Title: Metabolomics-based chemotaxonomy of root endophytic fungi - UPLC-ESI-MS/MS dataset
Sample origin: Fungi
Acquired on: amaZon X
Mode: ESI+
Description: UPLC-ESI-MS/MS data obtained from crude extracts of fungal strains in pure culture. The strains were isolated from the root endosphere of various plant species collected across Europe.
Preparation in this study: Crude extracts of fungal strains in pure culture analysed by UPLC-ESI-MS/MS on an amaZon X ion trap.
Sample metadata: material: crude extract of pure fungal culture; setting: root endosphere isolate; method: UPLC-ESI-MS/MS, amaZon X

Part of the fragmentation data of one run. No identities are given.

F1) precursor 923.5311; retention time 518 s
[462.182,70];
[445.116,4];
[444.169,100];
[426.197,48];
[408.174,5];
[398.146,13];
[268.043,3]

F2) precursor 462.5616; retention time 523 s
[446.166,7];
[445.158,32];
[444.194,100];
[427.183,8];
[426.219,22];
[398.187,6]

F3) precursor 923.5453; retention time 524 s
[904.485,5];
[904.270,3];
[903.695,7];
[903.401,5];
[885.481,4];
[507.148,6];
[471.246,3];
[462.192,55];
[444.195,100];
[426.169,41];
[398.227,9]

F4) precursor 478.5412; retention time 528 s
[462.130,4];
[461.181,27];
[460.186,100];
[443.184,9];
[442.166,35];
[432.165,3];
[425.173,3];
[424.151,9];
[414.127,11];
[396.183,3];
[394.076,5];
[376.141,7];
[278.132,3];
[268.108,3]

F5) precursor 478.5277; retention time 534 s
[462.196,8];
[461.160,27];
[460.183,100];
[444.145,8];
[443.214,15];
[442.176,31];
[432.138,4];
[424.163,8];
[415.188,4];
[414.196,9];
[397.238,3];
[396.187,4];
[394.133,4];
[376.188,3];
[295.095,4];
[240.093,3]

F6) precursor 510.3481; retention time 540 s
[494.166,8];
[493.232,22];
[492.244,100];
[490.160,5];
[478.101,7];
[475.200,4];
[474.147,12];
[460.215,10];
[442.148,5];
[426.089,4];
[424.101,4];
[360.168,5];
[359.133,27];
[335.112,5];
[334.179,10];
[333.172,55];
[317.180,16]

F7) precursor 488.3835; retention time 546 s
[472.170,10];
[471.230,30];
[470.247,100];
[469.216,10];
[453.240,3];
[452.287,7];
[392.217,6];
[374.259,4];
[312.122,3]

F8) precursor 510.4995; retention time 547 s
[502.172,4];
[494.284,21];
[493.202,42];
[492.205,100];
[491.318,6];
[479.168,10];
[478.203,15];
[475.213,5];
[474.212,9];
[466.285,5];
[461.218,7];
[460.100,9];
[442.154,6];
[426.159,12];
[424.174,13];
[414.166,4];
[375.078,4];
[359.131,10];
[333.196,15];
[319.128,7];
[318.231,9];
[317.100,17];
[315.192,5];
[240.207,4]

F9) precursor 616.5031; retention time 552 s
[600.179,9];
[599.130,9];
[598.206,24];
[597.185,12];
[585.150,10];
[584.193,12];
[583.182,8];
[582.002,3];
[580.113,5];
[579.166,4];
[574.245,5];
[573.199,9];
[566.158,5];
[480.170,5];
[479.205,30];
[478.200,100];
[462.162,5];
[461.203,26];
[460.166,53];
[451.235,4];
[450.241,7];
[443.205,6];
[442.188,15];
[424.237,4]

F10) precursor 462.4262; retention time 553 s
[446.175,39];
[445.182,28];
[444.195,100];
[443.235,5];
[442.206,3];
[428.258,15];
[427.233,8];
[426.208,23];
[416.172,4];
[400.223,10];
[266.070,4]

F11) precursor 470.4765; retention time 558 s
[454.252,46];
[453.235,33];
[452.278,100];
[451.239,10];
[436.257,15];
[435.259,3];
[434.238,9];
[380.179,3];
[301.143,4];
[152.084,4]

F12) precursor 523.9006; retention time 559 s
[507.189,30];
[506.178,100];
[505.201,17];
[504.220,24];
[496.231,4];
[494.258,8];
[492.238,15];
[491.185,5];
[490.235,9];
[489.163,19];
[488.160,34];
[486.233,9];
[479.131,4];
[470.264,8];
[463.220,14];
[462.195,35];
[460.147,8];
[452.166,5];
[445.221,10];
[444.233,15];
[442.226,7];
[430.284,4];
[426.137,5];
[401.139,9];
[398.207,6];
[355.209,6];
[299.145,4];
[279.215,6]

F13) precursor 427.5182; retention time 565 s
[409.209,15];
[385.181,8];
[369.214,5];
[368.193,25];
[367.211,100];
[350.164,11];
[349.181,44]

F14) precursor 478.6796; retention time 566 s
[462.229,13];
[461.147,26];
[460.158,100];
[459.200,3];
[444.155,10];
[443.179,10];
[442.166,42];
[426.147,5];
[424.130,7];
[416.235,3];
[415.179,5];
[414.140,11];
[399.250,3];
[296.058,3]

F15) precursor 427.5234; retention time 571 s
[410.183,15];
[409.188,23];
[408.253,3];
[385.217,9];
[368.187,24];
[367.182,100];
[350.203,12];
[349.206,44];
[339.178,3];
[321.180,3]

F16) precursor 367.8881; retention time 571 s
[350.164,21];
[349.158,100];
[348.180,21];
[339.179,17];
[338.268,3];
[331.011,6];
[326.170,5];
[325.221,7];
[321.123,18];
[320.143,5];
[319.143,4];
[311.125,6];
[309.188,6];
[307.170,6];
[305.074,6];
[281.169,5];
[279.097,5];
[273.129,4];
[267.042,4];
[265.050,4];
[260.132,4];
[257.060,5];
[231.074,6];
[225.067,6];
[215.048,11];
[213.129,10];
[211.165,5];
[119.089,4]

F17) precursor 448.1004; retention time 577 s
[431.217,26];
[430.219,100];
[429.200,17];
[428.179,52];
[418.182,4];
[413.196,9];
[412.202,34];
[411.192,5];
[410.216,22];
[402.261,6];
[400.243,6];
[360.170,7];
[353.186,3];
[352.169,13];
[342.201,3];
[334.084,3];
[330.102,3];
[318.089,4];
[293.131,3];
[266.048,7];
[265.048,3];
[264.084,5];
[257.080,4];
[215.137,3];
[200.047,4];
[172.057,3]

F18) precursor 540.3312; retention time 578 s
[522.102,13];
[504.250,3];
[448.186,4];
[431.182,29];
[430.198,100];
[412.131,3]

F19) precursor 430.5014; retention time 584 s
[413.207,23];
[412.207,100];
[402.230,6];
[361.185,5];
[360.135,23];
[342.110,4];
[336.162,5];
[334.038,4];
[322.144,10];
[318.121,7];
[310.132,6];
[308.062,4];
[307.083,4];
[306.091,21];
[304.097,4];
[265.091,6];
[257.125,9];
[252.022,12];
[239.117,22];
[231.096,5];
[216.086,11];
[215.104,16];
[213.049,4];
[201.995,3];
[200.052,7];
[172.047,14];
[157.052,4];
[144.051,4]

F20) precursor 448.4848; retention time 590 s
[432.162,8];
[431.200,32];
[430.222,100];
[412.204,10];
[384.183,8];
[367.203,4];
[366.111,12]

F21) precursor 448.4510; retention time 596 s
[432.182,11];
[431.230,33];
[430.190,100];
[429.235,8];
[413.309,4];
[412.153,13];
[384.135,5];
[367.248,5];
[366.197,10];
[194.080,3]

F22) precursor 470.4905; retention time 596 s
[454.259,100];
[453.279,25];
[452.269,74];
[451.182,4];
[436.288,32];
[435.241,4];
[434.236,6];
[433.252,3];
[407.211,5];
[406.223,14];
[301.199,3];
[152.064,7]

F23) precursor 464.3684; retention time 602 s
[448.204,4];
[447.206,34];
[446.231,100];
[429.217,10];
[428.240,27];
[403.229,7];
[400.240,7]

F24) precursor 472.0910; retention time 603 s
[455.277,29];
[454.274,100];
[453.275,18];
[452.252,40];
[437.304,7];
[436.243,19];
[406.209,4]

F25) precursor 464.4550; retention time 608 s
[448.221,8];
[447.182,33];
[446.205,100];
[429.253,9];
[428.192,22];
[403.202,12];
[400.180,3]

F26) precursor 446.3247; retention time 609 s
[430.219,6];
[429.195,31];
[428.190,100];
[418.209,5];
[411.212,9];
[410.186,27];
[400.218,6];
[318.144,4];
[282.165,5];
[281.157,11];
[264.131,5];
[263.161,7]

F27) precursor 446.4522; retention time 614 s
[430.195,23];
[429.185,28];
[428.225,100];
[427.265,6];
[418.207,5];
[412.302,6];
[411.182,8];
[410.205,29];
[401.195,3];
[400.142,4];
[398.292,4];
[386.180,4];
[385.239,7];
[318.105,5];
[281.117,11];
[266.101,3];
[263.105,5]

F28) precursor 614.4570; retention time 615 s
[598.241,18];
[597.297,40];
[596.228,42];
[595.207,75];
[594.701,11];
[583.114,14];
[582.161,9];
[578.165,14];
[577.134,15];
[569.204,12];
[551.238,13];
[496.203,11];
[495.292,17];
[494.257,33];
[479.222,28];
[478.163,100];
[464.162,29];
[461.210,24];
[460.178,67];
[450.201,13];
[443.212,9];
[442.127,34];
[432.147,14];
[424.137,20];
[414.170,17];
[319.121,24];
[318.197,35];
[317.167,33]

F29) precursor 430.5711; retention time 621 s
[414.182,4];
[413.198,25];
[412.190,100];
[402.210,7];
[361.126,25];
[360.122,78];
[356.210,3];
[342.103,7];
[336.134,5];
[334.106,10];
[322.101,8];
[318.165,5];
[316.139,5];
[310.185,3];
[308.073,4];
[306.044,8];
[304.110,5];
[257.145,13];
[252.058,6];
[240.137,5];
[239.153,18];
[231.151,5];
[216.060,3];
[215.128,11];
[200.021,5];
[174.026,4];
[172.996,4];
[172.053,12]

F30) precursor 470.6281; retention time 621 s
[454.309,31];
[453.278,29];
[452.259,100];
[442.234,6];
[436.313,11];
[434.247,4];
[380.126,8];
[379.122,29];
[378.133,15];
[365.112,10];
[364.121,13];
[351.090,5];
[350.093,4];
[336.113,7];
[310.108,6];
[301.187,9];
[216.025,3];
[200.991,3];
[159.922,4]

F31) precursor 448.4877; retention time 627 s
[432.222,4];
[431.199,30];
[430.203,100];
[413.236,18];
[412.212,39];
[361.104,11];
[360.135,46];
[239.131,4]

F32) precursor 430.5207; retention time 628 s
[414.169,8];
[413.169,41];
[412.190,100];
[403.298,8];
[402.210,20];
[361.090,12];
[360.151,62];
[356.131,6];
[332.174,7];
[320.106,7];
[318.062,6];
[311.115,12];
[307.132,7];
[306.163,12];
[304.099,7];
[294.094,7];
[293.130,24];
[283.143,8];
[278.042,8];
[268.144,9];
[266.121,6];
[265.087,7];
[264.074,11];
[257.145,11];
[239.042,14];
[215.101,9];
[200.004,7];
[172.058,13]

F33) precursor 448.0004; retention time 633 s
[431.202,12];
[430.200,45];
[429.225,33];
[428.219,100];
[413.217,5];
[412.232,21];
[411.189,5];
[410.183,13];
[401.138,3];
[400.222,12];
[360.142,12];
[358.139,6];
[254.064,5]

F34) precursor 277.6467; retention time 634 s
[259.102,44];
[241.122,28];
[231.153,17];
[221.871,9];
[221.022,15];
[219.940,17];
[213.143,8];
[207.009,18];
[204.842,30];
[199.069,10];
[185.071,8];
[179.098,10];
[177.109,13];
[175.145,10];
[173.028,11];
[165.117,13];
[163.045,30];
[161.087,26];
[159.056,10];
[153.088,9];
[148.966,100];
[147.079,11];
[135.121,36];
[131.041,8];
[121.111,20];
[119.040,11];
[116.972,8];
[105.043,8]

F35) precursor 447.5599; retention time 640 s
[431.209,12];
[430.222,100];
[429.188,30];
[428.236,68];
[418.215,5];
[413.271,10];
[412.196,44];
[411.199,8];
[410.283,5];
[402.312,6];
[400.181,11];
[361.200,8];
[360.099,41];
[322.102,5];
[273.108,3];
[257.211,3];
[216.178,3];
[171.964,5]

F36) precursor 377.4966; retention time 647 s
[359.188,29];
[358.147,55];
[331.305,12];
[330.027,15];
[312.081,11];
[307.178,10];
[306.135,17];
[293.064,29];
[254.049,20];
[253.082,75];
[252.064,12];
[251.092,24];
[236.121,17];
[231.959,11];
[223.067,30];
[218.104,18];
[211.163,15];
[205.086,11];
[197.088,53];
[185.109,40];
[183.124,16];
[172.094,21];
[171.047,100];
[159.051,46];
[158.027,13];
[157.045,61];
[155.119,11];
[129.096,26]

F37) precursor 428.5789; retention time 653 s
[412.317,23];
[411.182,24];
[410.233,91];
[409.260,100];
[402.225,24];
[398.266,6];
[391.201,12];
[384.231,4];
[383.195,8];
[381.218,13];
[380.227,4];
[369.107,6];
[368.175,5];
[367.230,11];
[360.104,11];
[327.216,5];
[326.227,4];
[318.197,4];
[306.120,10];
[304.167,9];
[278.162,5];
[277.949,4];
[269.084,4];
[265.112,5];
[252.049,5];
[239.106,4];
[215.046,8];
[171.985,7]

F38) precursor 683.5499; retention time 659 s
[667.159,6];
[665.165,12];
[664.367,7];
[651.312,10];
[611.205,6];
[604.158,5];
[599.198,6];
[598.304,40];
[597.194,100];
[594.182,5];
[558.140,16];
[557.245,30];
[511.227,5];
[463.216,15];
[435.150,16];
[420.161,5];
[419.167,48];
[391.221,7];
[375.119,8];
[348.067,5];
[331.139,27];
[315.046,9];
[303.062,6];
[287.060,26];
[271.075,21];
[257.020,5];
[243.076,14];
[227.088,5]

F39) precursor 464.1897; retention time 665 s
[447.204,27];
[446.222,91];
[444.203,5];
[429.205,35];
[428.204,100];
[418.277,4];
[410.185,6];
[400.209,6];
[240.123,8]

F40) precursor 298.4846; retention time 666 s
[294.314,10];
[294.022,19];
[282.194,4];
[281.303,8];
[280.143,72];
[279.818,23];
[279.144,91];
[278.075,27];
[277.225,29];
[270.174,53];
[268.273,100];
[263.246,9];
[263.022,9];
[261.305,12];
[261.114,4];
[254.063,12];
[253.116,20];
[245.177,5];
[235.105,19];
[233.021,5];
[219.209,27];
[193.834,24];
[188.022,11];
[182.990,17];
[158.991,19];
[148.991,11];
[144.990,8];
[123.022,11]

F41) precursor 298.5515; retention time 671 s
[281.073,29];
[279.993,100];
[279.084,85];
[278.778,31];
[268.960,19];
[268.280,3];
[267.834,23];
[244.230,57];
[233.144,8];
[227.147,22];
[191.053,86];
[185.053,32];
[182.897,65];
[179.876,26];
[155.053,36];
[124.944,23]

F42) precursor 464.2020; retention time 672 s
[447.197,26];
[446.199,100];
[445.146,4];
[444.241,12];
[429.179,27];
[428.210,93];
[427.274,3];
[418.199,6];
[411.204,4];
[410.171,6];
[337.101,6];
[240.131,6]

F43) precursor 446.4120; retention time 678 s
[429.194,30];
[428.199,100];
[427.200,9];
[426.318,3];
[418.191,11];
[411.189,6];
[410.155,12];
[401.136,3];
[400.175,7];
[358.126,4];
[309.122,3];
[294.149,4];
[281.130,4];
[280.100,4]

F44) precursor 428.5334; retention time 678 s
[412.186,10];
[411.224,10];
[410.218,19];
[409.282,24];
[402.223,12];
[401.229,4];
[400.230,4];
[391.194,7];
[367.237,4];
[358.092,7];
[334.112,3];
[326.329,4];
[325.306,22];
[324.290,100];
[309.182,5];
[278.063,7];
[254.034,3];
[147.169,3]

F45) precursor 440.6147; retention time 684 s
[423.181,6];
[342.266,3];
[341.267,21];
[340.255,100];
[300.224,8];
[283.235,34]

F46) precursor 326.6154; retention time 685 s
[309.148,4];
[214.897,4];
[187.154,10];
[186.194,100];
[184.071,3]

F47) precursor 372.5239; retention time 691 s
[360.397,10];
[355.057,31];
[354.218,31];
[353.197,54];
[352.757,12];
[351.060,15];
[344.194,10];
[338.228,16];
[337.252,9];
[337.123,30];
[335.120,11];
[330.067,9];
[329.375,10];
[328.381,100];
[325.161,15];
[319.206,32];
[286.132,12];
[269.003,10];
[261.021,17];
[257.991,9];
[247.098,15];
[243.087,11];
[223.189,8];
[200.867,9];
[200.040,16];
[191.147,8];
[120.064,29]

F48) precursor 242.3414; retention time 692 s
[226.209,6];
[225.960,8];
[223.036,34];
[212.866,7];
[200.155,89];
[199.041,9];
[186.106,10];
[185.090,24];
[183.991,7];
[173.042,25];
[172.119,9];
[171.099,6];
[169.928,7];
[169.142,7];
[161.086,9];
[158.118,26];
[145.173,11];
[144.972,10];
[144.004,20];
[135.084,7];
[130.124,24];
[117.084,5];
[102.094,100];
[100.040,9]

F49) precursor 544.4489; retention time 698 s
[528.174,12];
[527.155,19];
[526.305,20];
[525.303,12];
[525.058,21];
[514.201,18];
[512.295,9];
[509.164,14];
[497.198,8];
[487.289,18];
[483.137,12];
[482.135,11];
[470.139,9];
[454.223,17];
[417.715,8];
[411.284,20];
[407.208,14];
[394.289,14];
[393.311,24];
[378.249,26];
[377.251,100];
[373.196,9];
[288.116,8];
[269.052,10];
[267.126,8];
[251.103,9];
[175.032,13];
[171.077,9]

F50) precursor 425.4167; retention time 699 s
[408.315,24];
[407.214,100];
[406.174,36];
[405.153,7];
[397.247,25];
[389.194,21];
[379.232,18];
[366.160,13];
[365.153,43];
[355.133,20];
[341.170,9];
[337.135,12];
[325.048,12];
[323.146,11];
[319.152,10];
[309.152,9];
[301.088,85];
[297.115,9];
[283.078,42];
[281.085,12];
[273.089,24];
[269.251,8];
[265.088,11];
[257.111,8];
[255.096,33];
[245.081,17];
[213.099,9];
[187.049,9]

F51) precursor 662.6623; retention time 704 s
[607.263,5];
[551.272,7];
[550.209,32];
[549.235,100];
[496.223,3];
[481.112,4];
[467.262,3];
[449.208,24];
[354.139,11];
[338.075,3];
[337.105,17];
[336.101,84];
[236.065,4];
[218.006,9];
[196.026,4]
